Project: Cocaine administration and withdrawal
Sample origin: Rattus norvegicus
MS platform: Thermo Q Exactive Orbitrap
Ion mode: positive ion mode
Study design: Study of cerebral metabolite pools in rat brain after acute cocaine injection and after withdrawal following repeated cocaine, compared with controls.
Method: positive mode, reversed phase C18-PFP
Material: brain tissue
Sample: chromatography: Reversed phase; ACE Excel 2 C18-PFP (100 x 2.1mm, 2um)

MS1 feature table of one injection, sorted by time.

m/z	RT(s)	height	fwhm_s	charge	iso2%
414.1	369	3.3e4	6	-	-
338.4	370	1.5e5	2	1	-
355.2	370	3.4e4	3	-	-
650.6	370	3.4e4	8	-	-
313.1	372	3.5e4	8	-	-
423.2	372	3.3e4	2	-	-
636.2	373	1.2e5	5	1	-
282.0	373	4.8e4	5	-	-
605.4	373	4.6e4	6	-	-
602.4	373	4.5e4	15	-	-
905.9	373	3.9e4	14	1	-
484.0	373	6.6e4	4	1	-
254.7	373	6.1e4	10	-	-
141.2	374	1.4e5	15	-	-
300.3	374	5.0e4	16	-	-
268.8	374	1.2e5	7	-	-
101.2	374	8.2e4	18	-	-
155.1	374	8.1e4	12	-	-
604.4	374	5.7e4	9	-	-
314.2	374	4.6e4	13	-	-
279.2	374	3.9e4	21	-	-
684.2	374	3.8e4	4	-	-
700.3	375	5.7e4	3	1	-
484.2	375	4.6e4	4	-	-
251.1	375	6.3e4	19	-	-
281.4	375	3.8e4	12	-	-
254.2	375	3.4e4	6	-	-
212.2	376	5.7e4	5	-	-
274.9	376	3.4e4	10	-	-
328.9	376	3.3e4	6	-	-
174.1	376	6.7e4	5	-	-
202.0	376	4.2e4	16	-	-
286.8	376	4.1e4	3	-	-
172.2	377	6.3e4	5	-	-
184.2	377	5.0e4	23	-	-
210.9	377	4.5e4	33	-	-
303.9	377	4.0e4	4	-	-
116.2	377	9.3e4	10	-	-
96.1	377	8.9e4	3	-	-
90.2	378	1.0e5	14	-	-
